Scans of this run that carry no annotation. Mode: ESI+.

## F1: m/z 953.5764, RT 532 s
Major (> 15 %): [953.5737,659.3632]
Minor (≤ 15 %): [791.5640,697.3403,843.4866,401.1170,641.8821,791.5190,195.1323,434.9001,159.1181,585.9464,951.5612,376.1789]

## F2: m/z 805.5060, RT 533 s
Major (> 15 %): [805.5051,497.3077]
Minor (≤ 15 %): [313.2733,803.4891,587.4612,549.2693,498.3104,275.2025,349.2349,331.1866,625.4423,605.4732,314.2756,623.4473]

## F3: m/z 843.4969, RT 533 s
Major (> 15 %): [807.5200,843.4980,808.5233,497.3073]
Minor (≤ 15 %): [809.5238,841.5601,840.5122,552.2836,587.4698,498.3118,551.2808,313.2749,333.2007,789.5056]

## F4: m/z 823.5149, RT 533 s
Major (> 15 %): [823.5137,313.2749,497.3034,588.4739,587.4653,821.4861,589.4761,145.1015,287.1418,605.5016,623.4338,243.0837,275.1989,606.4655]

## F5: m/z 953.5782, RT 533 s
Major (> 15 %): [953.5780]
Minor (≤ 15 %): [659.3633,697.3350,243.9495,844.5001,349.2315,951.5104,791.5289,308.1290,314.2808,807.5275,546.4781,205.0857,589.4746]

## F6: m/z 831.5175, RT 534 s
Major (> 15 %): [831.5222,313.2742,829.5173,741.4245,314.2820,828.4870,671.4800]
Minor (≤ 15 %): [277.2112,587.4681,551.2889,349.2310,196.0334,827.4859,217.1945]

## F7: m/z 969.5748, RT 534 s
Major (> 15 %): [969.5759,659.3571,547.2341,363.0871,731.3724]
Minor (≤ 15 %): [951.5673,832.4606,319.1012,591.2372,733.3733,831.4583,463.1367,555.3253,842.4958]

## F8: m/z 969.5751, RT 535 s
Major (> 15 %): [969.5720,659.3635,363.0896,347.0925,731.3817]
Minor (≤ 15 %): [463.1402,547.2350,952.5618,788.4393,951.5561,773.4351,759.4130,831.4639,535.1588]

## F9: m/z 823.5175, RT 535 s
Major (> 15 %): [823.5110,313.2729,821.5021,587.4639,314.2818,623.4317,293.1718,350.2393]
Minor (≤ 15 %): [337.2704,588.4684,589.4727,275.2039,287.1466,567.2821]

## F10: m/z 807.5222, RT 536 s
Major (> 15 %): [807.5223,805.5019]
Minor (≤ 15 %): [497.3084,333.2032,803.4915,551.2809,314.2750,804.4885,334.2042,313.2709,495.2936,498.3128,498.3497,805.6085]

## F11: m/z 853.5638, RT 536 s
Major (> 15 %): [853.5635,497.3061,379.2458]
Minor (≤ 15 %): [498.3117,313.2741,597.3216,535.2574,466.5646,580.2519,579.2256,354.1712,673.4710,721.4562,137.0994]

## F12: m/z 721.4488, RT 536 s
Major (> 15 %): [721.4463,497.3091]
Minor (≤ 15 %): [465.2062,498.3099,247.1286,281.1802,243.0870,503.3745,466.2134,294.0447,718.8259,416.2948,559.4014,475.3292]

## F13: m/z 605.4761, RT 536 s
Major (> 15 %): [533.2542,535.2701,534.2558,536.2654,313.2722,505.2264,460.2214,462.2343,448.2286,461.2387,275.1990]
Minor (≤ 15 %): [349.2422,578.2534,587.4761]

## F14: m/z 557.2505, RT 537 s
Major (> 15 %): [557.2523]
Minor (≤ 15 %): [553.3686,537.2292,142.9399,241.8130,290.2769,424.2440,498.2455,554.3753,165.0955,266.2868,275.1973,162.1359,271.0774]

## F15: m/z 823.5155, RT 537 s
Major (> 15 %): [821.5010,823.5162,497.3096,565.2501,195.0651,347.1833]
Minor (≤ 15 %): [285.2469,611.4594,804.4901,173.1388,329.1178,294.2119,531.4033,569.3157]

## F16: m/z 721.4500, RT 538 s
Major (> 15 %): [721.4496,497.3086]
Minor (≤ 15 %): [465.2099,498.3130,313.2723,466.2114,247.1302,201.0695,499.3130,203.0579,243.0871,314.2778,303.1549,341.2706]

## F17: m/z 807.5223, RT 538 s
Major (> 15 %): [807.5204,497.3043,805.5009]
Minor (≤ 15 %): [333.2006,498.3076,334.1998,804.4934,612.4661,499.3166,803.4985,314.2779,611.4608,350.2397,519.3068]

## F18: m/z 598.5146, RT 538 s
Major (> 15 %): [581.4879,598.5128,582.4892,549.4621,296.2597,596.3875,595.3773,583.4926,324.2898]
Minor (≤ 15 %): [550.4603,292.2531,556.3870,326.2871,294.2632]

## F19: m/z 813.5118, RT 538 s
Major (> 15 %): [813.5121,519.2938]
Minor (≤ 15 %): [633.5043,535.2857,313.2722,520.2968,536.2850,314.2787,587.4655,275.2052,203.0507,257.1943,620.4907,335.2582]

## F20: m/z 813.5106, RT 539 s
Major (> 15 %): [813.5094,519.2901,313.2735]
Minor (≤ 15 %): [535.2849,275.1988,520.2952,314.2769,321.2428,536.2906,811.4981,239.1792,257.1900,633.4971,351.2491]

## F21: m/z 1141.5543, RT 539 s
Major (> 15 %): [535.2702,607.2883,608.2928,536.2701,533.2508,609.2916]
Minor (≤ 15 %): [534.2621,537.2686,535.0394,535.4827,607.4057,691.2704,262.1570,520.3477]

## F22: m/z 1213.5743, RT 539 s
Major (> 15 %): [607.2911,608.2925]
Minor (≤ 15 %): [609.2958,620.4919,610.2968,621.4930,607.8411,607.6254]

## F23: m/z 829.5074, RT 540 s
Major (> 15 %): [829.5056]
Minor (≤ 15 %): [519.2906,591.3100,701.4183,702.4283,811.4922,520.2913,647.3726,313.2743,662.3940,592.3145,578.3040,301.0865,661.3856]

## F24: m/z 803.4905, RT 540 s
Major (> 15 %): [803.4884,313.2735,349.2357,497.3020,588.4655]
Minor (≤ 15 %): [587.4641,498.3083,550.2603,605.4742,145.1006,785.4846,335.2549,314.2786,159.1201]

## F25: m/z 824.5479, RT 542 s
Major (> 15 %): [783.4641,591.3099,519.2926,743.4289,335.2552,701.4197,784.4654,661.3872,811.4876,371.1661,824.5423,647.3683,611.4641,605.3303]

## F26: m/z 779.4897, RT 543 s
Major (> 15 %): [779.4915,777.4703,469.2763,470.2841]
Minor (≤ 15 %): [551.2899,313.2729,226.9523,619.4518,331.1882,601.4734,619.5035,260.1482,365.1970,522.3862]

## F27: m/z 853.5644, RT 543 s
Major (> 15 %): [853.5601]
Minor (≤ 15 %): [498.3147,597.3260,379.2456,337.1732,497.3033,499.3150,598.3423,559.2877,538.3074,227.1283,313.2746,755.4838,380.2505]

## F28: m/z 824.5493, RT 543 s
Major (> 15 %): [783.4664,743.4310,703.4021,519.2911,335.2564,591.3151,784.4697,811.4936,744.4384,822.5090]
Minor (≤ 15 %): [775.4657,701.4191,821.4984,505.2404]

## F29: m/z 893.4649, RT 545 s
Major (> 15 %): [893.4675,583.2621,829.5153,551.2863,889.5757,559.2792]
Minor (≤ 15 %): [890.5560,323.1957,425.2011,226.9481,703.3945,851.4769,466.5348,536.3096]

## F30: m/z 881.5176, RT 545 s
Major (> 15 %): [881.5236,813.5138,835.4904]
Minor (≤ 15 %): [603.2919,860.4483,688.2953,878.6865,165.1550,714.5399,834.4442,299.0652,313.2866,374.3758,347.1871]

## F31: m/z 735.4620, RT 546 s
Major (> 15 %): [735.4651,497.3087]
Minor (≤ 15 %): [381.3003,507.4024,313.2727,494.3918,493.3874,137.0651,335.2619,719.4822,261.1429,219.0877,191.1456,479.2188]

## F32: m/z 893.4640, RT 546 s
Major (> 15 %): [893.4671,583.2478,637.2292]
Minor (≤ 15 %): [584.2515,423.3437,551.2896,639.2145,889.5668,381.2929,611.2866,375.1346,851.4889,226.9460,639.2498]

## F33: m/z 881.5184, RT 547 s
Major (> 15 %): [881.5190,481.3826,603.2981,466.5452,609.2608,879.5776]
Minor (≤ 15 %): [813.5249,159.0055,630.4672,682.3475,797.3879,152.9824,451.1693,334.2426]

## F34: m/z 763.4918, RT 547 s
Major (> 15 %): [763.4945]
Minor (≤ 15 %): [469.2747,535.2872,587.4734,211.2039,313.2723,243.0844,285.2418,697.5160,293.1497,536.3201,130.0576,201.0748,546.4200]

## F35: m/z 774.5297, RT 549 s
Major (> 15 %): [301.0868,469.2749,541.2985,761.4783,373.1101,385.1826,285.2418,561.4515,612.3810,641.3848,439.3408,211.2071,349.2350,583.3424]

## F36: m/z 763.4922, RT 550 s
Major (> 15 %): [763.4956,469.2775]
Minor (≤ 15 %): [535.2870,470.2791,285.2397,536.2903,317.2089,761.4788,447.2925,259.2033,537.2915,429.2818,562.4576,313.2719]

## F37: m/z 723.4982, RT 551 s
Major (> 15 %): [561.4502,285.2419,562.4521,333.2414,259.2047]
Minor (≤ 15 %): [286.2443,563.4548,721.4835,705.4931,211.2045,260.2072,275.2007,723.4943,133.1008]

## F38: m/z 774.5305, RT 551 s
Major (> 15 %): [469.2760,541.2963,301.0866,285.2420,652.4106,597.3590,555.3126,373.1088,561.4515,349.2342,761.4777,371.1685,611.3700,562.4539]

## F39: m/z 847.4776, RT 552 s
Major (> 15 %): [779.4905,801.4730,551.2862,469.2775,780.4956,809.5350,573.2631,802.4637,509.2694,337.1738,651.4048,692.4553,313.2713,845.5196]

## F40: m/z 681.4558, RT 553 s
Major (> 15 %): [285.2432,519.4023,681.4501,286.2460,520.4033,663.4468,503.4063,501.3943,309.2052]
Minor (≤ 15 %): [453.2478,454.2535,645.4299,229.2152,627.4229]

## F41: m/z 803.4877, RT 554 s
Major (> 15 %): [803.4906,497.3080]
Minor (≤ 15 %): [495.2927,551.2860,313.2701,275.2044,703.4081,549.2759,331.1844,801.7150,499.3186,587.4643,333.2005,510.2761]

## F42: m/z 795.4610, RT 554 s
Major (> 15 %): [795.4662,709.3901,749.4346,669.3815,710.3911]
Minor (≤ 15 %): [777.4140,545.3464,572.3173,746.4584,382.2316,587.4565,758.5142,793.5208,399.2237]

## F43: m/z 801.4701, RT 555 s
Major (> 15 %): [497.3045,551.2815,498.3095,801.4744,275.1996,703.4037,587.4642,299.0738,313.2794,259.0768,145.0558,333.2014,549.2733,573.2589]

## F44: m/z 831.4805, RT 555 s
Major (> 15 %): [763.4942,764.4993,469.2776,829.5057]
Minor (≤ 15 %): [785.4782,765.5062,313.2694,519.2957,509.2704,786.4789,299.0742,829.7095,508.4065,176.1210]

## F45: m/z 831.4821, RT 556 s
Major (> 15 %): [763.4965,829.5085,764.5013,765.4944,549.2706,469.2755,785.4741,521.3022,285.2429,331.2266]
Minor (≤ 15 %): [313.2760,314.2718,470.2921,243.0778]

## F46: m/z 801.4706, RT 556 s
Major (> 15 %): [313.2765,497.3050,801.4806,331.1976,551.2780,509.2591,573.2692,750.5270,799.4797,589.4727,208.1433,685.4166,314.2806,607.4887]

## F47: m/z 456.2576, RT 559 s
Major (> 15 %): [456.2562]
Minor (≤ 15 %): [328.0909,208.1002,184.8925,353.3116,374.2599,288.9200,453.2206,453.2853,396.2350,315.1547,204.9352,235.1193,453.7968]

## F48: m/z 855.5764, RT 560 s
Major (> 15 %): [855.5767,226.9523]
Minor (≤ 15 %): [133.0833,494.5652,497.3048,852.5521,851.5359,853.5784,313.2748,853.4937,599.3414,790.5187,349.1951,447.9290]

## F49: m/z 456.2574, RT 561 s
Major (> 15 %): [456.2572]
Minor (≤ 15 %): [374.2526,268.0373,301.0693,345.1658,408.8969,136.0258,295.2821,413.2776,454.2082,384.9702,396.2352,238.9021,443.7535]

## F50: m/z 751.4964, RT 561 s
Major (> 15 %): [751.4984,497.3104,587.4694,749.5278]
Minor (≤ 15 %): [313.2695,259.2098,588.4776,748.5142,731.4966,226.9501,495.2514,227.1077,383.2311,145.1045]

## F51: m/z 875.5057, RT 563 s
Major (> 15 %): [807.5201,808.5251,829.5033,830.5150,355.1809,333.2060,497.3085,809.5279]
Minor (≤ 15 %): [337.1769,805.4987,537.2989,551.2904,810.5346,808.5998]

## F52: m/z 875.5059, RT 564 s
Major (> 15 %): [807.5200,808.5262,829.5079,809.5229,830.5204,497.3142,551.2918,805.5117]
Minor (≤ 15 %): [299.0679,806.5062,355.1822,300.0757,695.4175,592.3168]

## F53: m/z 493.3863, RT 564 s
Major (> 15 %): [493.3893,429.2517,387.2104,471.7983,132.9756,239.2376,285.0243,341.1929,338.1824,444.2292,450.7382,177.1257,461.3769,272.0753]

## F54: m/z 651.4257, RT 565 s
Major (> 15 %): [651.4186]
Minor (≤ 15 %): [370.1831,274.2110,403.3519,163.0904,633.3950,304.2256,371.1879,649.3770,649.4451,145.1036,352.2543,369.1709,290.2542]

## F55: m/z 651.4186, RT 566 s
Major (> 15 %): [651.4180]
Minor (≤ 15 %): [274.2133,370.1833,304.2267,275.2205,162.0886,369.1808,305.2341,306.2295,649.4366,589.3906,631.4325,371.1855,291.2064]

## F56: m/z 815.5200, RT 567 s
Major (> 15 %): [815.5214]
Minor (≤ 15 %): [813.5118,519.2881,537.3007,812.5206,430.2908,327.1980,752.5082,335.2252,315.1930,243.0865,349.2272,288.1159,314.2789]

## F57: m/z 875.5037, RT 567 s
Major (> 15 %): [807.5211,808.5238,829.5032,299.0710,355.1822,551.2858,805.5124]
Minor (≤ 15 %): [497.3062,827.5014,809.5179,498.3071,591.2791,537.3088,830.5015]

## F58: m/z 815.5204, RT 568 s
Major (> 15 %): [815.5218,519.2963,520.3047]
Minor (≤ 15 %): [273.1823,466.5349,538.3084,337.2719,267.1750,283.0995,467.5511,231.0222,787.9157,812.0898,813.4357]

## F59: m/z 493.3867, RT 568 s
Major (> 15 %): [493.3842,97.1037,181.1171,242.2876,135.1155,491.4055,461.3726,424.8975,121.0656,239.2345,462.3346,170.9917,414.2207,473.2816]

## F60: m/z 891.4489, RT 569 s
Major (> 15 %): [891.4495,887.5611,583.2478,888.5685]
Minor (≤ 15 %): [610.2743,609.2728,584.2521,889.5720,353.1653,636.2116,551.2709,889.4686,226.9532,813.5078]

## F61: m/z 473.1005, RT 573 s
Major (> 15 %): [471.1049,473.1068,172.1155,116.0516,470.3013]
Minor (≤ 15 %): [226.9454,220.0807,193.0672,471.3979,470.9688,471.2869,270.0242,459.2844,470.3680]

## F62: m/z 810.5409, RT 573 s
Major (> 15 %): [806.5087,807.5141,808.5225,810.5385,497.3066,499.3152]
Minor (≤ 15 %): [550.2695,498.3117,535.2889,653.5122,677.3798,676.3645,521.3020,160.9730]

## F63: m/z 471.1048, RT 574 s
Major (> 15 %): [471.1034,172.1141]
Minor (≤ 15 %): [469.2879,116.0525,174.1132,468.5330,469.3914,173.1153,270.0202,288.0333,200.9567,243.1543,285.0252,240.1913]

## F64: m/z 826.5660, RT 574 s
Major (> 15 %): [703.4036,745.4483,785.4803,521.3076,593.3338,705.4177,337.2713,786.4807,333.2483,613.4900,813.5063,822.5404,824.5449,706.4207]

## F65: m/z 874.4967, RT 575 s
Major (> 15 %): [471.1040,805.5051,472.1061,806.5078,172.1162]
Minor (≤ 15 %): [547.3931,259.0785,827.4948,675.3696,751.4448,268.0269,870.4653,317.2087,855.4665]

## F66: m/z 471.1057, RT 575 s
Major (> 15 %): [471.1041]
Minor (≤ 15 %): [172.1153,469.2928,116.0535,173.1219,468.4103,128.1448,288.0365,468.5355,269.1897,409.2401,148.0750,453.7981,376.7982]

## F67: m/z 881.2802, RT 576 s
Major (> 15 %): [471.1025,473.1017,472.0998,172.1139,474.1086,815.5192]
Minor (≤ 15 %): [475.1001,609.2654,816.5269,807.3849,521.3115,317.2109,822.5401,288.0292]

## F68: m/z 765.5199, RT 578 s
Major (> 15 %): [765.5120,469.2784]
Minor (≤ 15 %): [470.2804,537.3039,763.5093,538.3019,763.4999,285.2419,313.2733,603.4572,747.5029,219.1752,447.2869,211.2042]

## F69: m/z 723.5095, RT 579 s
Major (> 15 %): [285.2431,563.4670,261.2207,564.4662,723.5060,335.2582,545.4643,707.5005,286.2477,705.4926,439.3434]
Minor (≤ 15 %): [561.4505,671.4781,243.2095]

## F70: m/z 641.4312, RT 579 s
Major (> 15 %): [285.2425,479.3709,639.4110,480.3756,286.2456,413.2201,623.4089,624.4222,147.1185]
Minor (≤ 15 %): [177.1284,481.3730,641.4293,414.2136,149.1291]

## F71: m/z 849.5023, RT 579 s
Major (> 15 %): [781.5047,803.4884,693.4161,782.5104,804.4913,509.2724,339.1982,553.2970,273.1820,695.4280,763.4948,783.5164,301.0870,694.4202]

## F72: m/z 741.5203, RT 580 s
Major (> 15 %): [285.2430,439.3390,561.4507,479.3729,229.1437,286.2459,562.4521,109.1034,723.4997,724.4983,277.2167,440.3422]
Minor (≤ 15 %): [286.1712,285.1684]

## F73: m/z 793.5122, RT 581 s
Major (> 15 %): [793.5024,707.4314,483.2931,277.2144,319.1855,695.4181]
Minor (≤ 15 %): [439.3412,791.5330,708.4297,569.3297,748.4729,747.4583,611.4669,790.4556]

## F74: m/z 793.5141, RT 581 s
Major (> 15 %): [793.5055,789.5031,707.4324,791.5236,668.4019,145.1041,285.2455,708.4301]
Minor (≤ 15 %): [121.1025,657.2991,667.4024,744.3722,261.1409,483.2883]

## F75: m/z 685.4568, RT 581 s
Major (> 15 %): [313.2725,523.3983,429.2071,667.4385,211.1340,683.4308,314.2760,285.1676,505.3888,524.4031,267.1602]
Minor (≤ 15 %): [193.1216,430.2103,525.3963]

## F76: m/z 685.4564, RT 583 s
Major (> 15 %): [313.2744,523.3989,667.4388,524.4000,429.2105,211.1311,683.4286,314.2735,193.1219]
Minor (≤ 15 %): [267.1573,668.4470,285.1674,430.2141,525.4009]

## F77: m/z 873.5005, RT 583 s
Major (> 15 %): [805.5071,806.5070,807.5176,827.4902,497.3083]
Minor (≤ 15 %): [828.4881,629.4731,809.5399,808.5182,353.1679,537.2972,589.2668,498.3234,643.4548]

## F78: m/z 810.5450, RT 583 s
Major (> 15 %): [807.5148,806.5096,808.5225,498.3084,497.3088,810.5396]
Minor (≤ 15 %): [499.3107,552.2838,313.2641,333.1920,549.2621,332.1916,644.4530,550.2742]

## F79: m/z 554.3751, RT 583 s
Major (> 15 %): [554.3719,552.3689,551.3544]
Minor (≤ 15 %): [417.2464,133.1003,341.3544,264.2694,346.1682,336.2496,551.6321,262.2583,552.6273,498.3885,513.7800]

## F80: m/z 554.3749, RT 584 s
Major (> 15 %): [554.3704,552.3591,551.3586]
Minor (≤ 15 %): [133.0843,551.2878,226.9471,543.3864,551.6317,544.3842,552.4715,552.6262,263.1453,342.1932,519.3512]

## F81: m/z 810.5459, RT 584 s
Major (> 15 %): [807.5167,810.5421,806.5079,808.5211,498.3117,497.3112]
Minor (≤ 15 %): [331.1907,335.2192,553.2930,554.2804,499.3133,678.4309,313.2661,808.6508]

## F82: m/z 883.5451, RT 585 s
Major (> 15 %): [883.5361,609.2661,471.1046,553.3042,629.3019]
Minor (≤ 15 %): [610.2618,317.1355,550.2485,591.2528,608.2773,380.2691,867.5976,286.9019,531.2386]

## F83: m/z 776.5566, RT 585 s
Major (> 15 %): [653.3877,469.2763]
Minor (≤ 15 %): [654.3925,285.2464,563.4662,491.3379,439.3405,425.1739,191.1408,564.4673,335.2599,541.2977,773.4811,211.2016]

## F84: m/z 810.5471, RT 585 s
Major (> 15 %): [810.5402,807.5189,497.3085,806.5108,553.2943,808.5214]
Minor (≤ 15 %): [335.2223,761.4747,498.3107,313.2746,554.3036,678.4196,719.4333,239.2351]

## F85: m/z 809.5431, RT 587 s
Major (> 15 %): [809.5379,807.5181,806.5117,497.3107,805.5049]
Minor (≤ 15 %): [553.3010,335.2149,498.3103,759.4562,678.4275,495.2840,597.3571,677.4182,719.4274]

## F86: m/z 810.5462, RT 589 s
Major (> 15 %): [810.5398,807.5252,808.5272,497.3109,553.2979,806.5093]
Minor (≤ 15 %): [498.3127,720.4465,789.5103,554.3004,705.4203,555.3060,301.0898,471.2720]

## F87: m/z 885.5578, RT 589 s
Major (> 15 %): [885.5504,609.2706,610.2623]
Minor (≤ 15 %): [883.5150,549.2506,548.2406,591.2611,826.5398,825.5196,608.2643,560.2585,533.2393,551.2861,592.2672]

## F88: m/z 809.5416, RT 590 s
Major (> 15 %): [809.5369,807.5220,497.3097,806.5107,805.5031]
Minor (≤ 15 %): [719.4324,720.4346,498.3149,313.2699,335.2200,789.5037,499.3164,679.4103,595.3426]

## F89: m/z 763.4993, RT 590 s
Major (> 15 %): [763.4962,469.2786]
Minor (≤ 15 %): [285.2425,535.2892,470.2820,317.2105,603.4506,536.2974,313.2754,506.4129,511.2777,507.4087,277.2122,173.1357]

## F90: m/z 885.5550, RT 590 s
Major (> 15 %): [885.5500,609.2678,610.2687]
Minor (≤ 15 %): [549.2449,825.5298,883.5778,608.2697,235.1301,548.2365,578.2485,591.2558,227.0522,815.4984,675.3082]

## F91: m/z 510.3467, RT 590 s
Major (> 15 %): [508.5794,510.3440,507.4322,507.3276]
Minor (≤ 15 %): [441.3022,226.9533,113.0668,336.2582,473.1051,492.5581,363.8087,166.0883,462.0661,499.3508]

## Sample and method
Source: Cyanobacteria
Mass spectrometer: maXis
Preparation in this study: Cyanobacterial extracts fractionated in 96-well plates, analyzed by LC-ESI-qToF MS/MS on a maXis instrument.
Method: LC-ESI-qToF MS/MS, maXis
Title: Cyanobacteria
